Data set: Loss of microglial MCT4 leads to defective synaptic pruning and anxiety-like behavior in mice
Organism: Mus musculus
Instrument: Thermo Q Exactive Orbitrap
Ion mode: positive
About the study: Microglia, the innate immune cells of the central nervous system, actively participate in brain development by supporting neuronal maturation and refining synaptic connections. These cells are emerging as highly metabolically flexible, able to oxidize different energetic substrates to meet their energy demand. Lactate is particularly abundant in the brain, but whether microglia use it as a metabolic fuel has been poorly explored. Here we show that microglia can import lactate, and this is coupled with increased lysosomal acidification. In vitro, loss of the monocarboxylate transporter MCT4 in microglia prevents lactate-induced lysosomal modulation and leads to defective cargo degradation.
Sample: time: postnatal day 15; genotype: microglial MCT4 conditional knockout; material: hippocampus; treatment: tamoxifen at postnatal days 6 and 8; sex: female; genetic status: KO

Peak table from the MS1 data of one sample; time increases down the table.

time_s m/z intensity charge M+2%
195 394.875 2.0e3 - -
197 89.069 8.9e3 - -
197 146.981 4.1e5 - -
197 114.066 1.1e5 - -
197 104.107 8.2e4 - -
197 113.071 7.7e4 - -
197 284.295 3.4e4 1 -
197 86.097 3.2e4 - -
197 73.029 1.4e4 - -
197 566.551 5.4e3 1 -
197 84.911 4.5e3 - -
197 91.006 3.4e3 - -
197 276.872 3.0e3 - -
197 90.055 2.7e3 - -
198 84.045 7.2e4 - -
198 74.071 5.6e4 - -
198 116.107 5.0e4 - -
198 110.020 4.3e4 - -
198 122.925 4.2e4 - -
198 79.990 4.2e4 - -
198 132.077 3.5e4 - -
198 132.532 7.9e3 - -
198 100.112 7.6e3 - -
198 138.058 7.5e3 - -
198 206.886 5.6e3 - -
198 124.923 5.6e3 - -
198 94.065 5.1e3 - -
198 100.076 4.3e3 - -
198 526.758 2.3e3 - -
198 119.090 2.2e3 - -
198 325.322 2.2e3 - -
198 111.039 2.1e3 - -
198 139.051 2.1e3 - -
198 310.311 6.3e4 1 -
198 110.060 6.9e3 - -
198 118.123 5.0e3 - -
199 229.137 2.4e3 - -
199 588.533 2.3e3 - -
199 820.581 2.2e3 - -
199 90.177 1.9e3 - -
200 146.981 4.6e5 - -
200 170.097 3.3e5 - -
200 153.139 1.6e5 - -
200 81.045 1.3e5 - -
200 113.071 9.0e4 1 -
200 100.063 5.8e4 - -
200 85.040 5.4e4 - -
200 140.082 4.6e4 - -
200 99.055 4.5e4 - -
200 103.955 3.6e4 - -
200 95.061 1.8e4 - -
200 179.093 1.7e4 - -
200 71.061 1.3e4 - -
200 342.337 9.5e3 - -
200 98.072 8.9e3 - -
200 84.619 8.6e3 - -
200 96.056 7.6e3 - -
200 207.124 7.6e3 - -
200 86.951 6.4e3 - -
200 230.248 6.2e3 - -
200 463.332 5.0e3 - -
200 849.560 4.0e3 - -
200 368.353 3.0e3 - -
200 87.062 3.0e3 - -
200 125.084 2.6e3 - -
200 87.398 2.0e3 - -
200 87.055 1.9e3 - -
200 510.785 1.9e3 - -
200 771.069 1.8e3 - -
201 69.045 2.4e5 - -
201 122.925 4.6e4 - -
201 79.990 4.0e4 - -
201 106.951 1.4e4 - -
201 84.057 1.2e4 - -
201 383.331 1.0e4 - -
201 190.912 6.9e3 - -
201 124.923 5.1e3 - -
201 156.042 4.5e3 - -
201 132.102 2.2e3 - -
203 140.082 2.9e4 - -
203 179.093 2.0e4 - -
203 298.347 3.2e3 - -
203 125.084 2.5e3 - -
204 103.955 3.3e4 - -
204 336.327 2.4e4 1 -
204 112.021 2.4e3 - -
204 88.068 2.4e3 - -
204 176.106 2.2e3 - -
205 170.097 3.8e5 - -
205 483.076 5.6e4 1 31
205 105.954 2.5e4 - -
205 165.114 5.2e3 - -
205 356.201 4.3e3 - -
205 81.393 4.1e3 - -
205 445.120 4.0e3 - -
205 284.295 3.3e3 - -
205 551.632 2.8e3 - -
205 410.849 2.6e3 - -
205 195.121 2.6e3 - -
205 462.147 2.5e3 - -
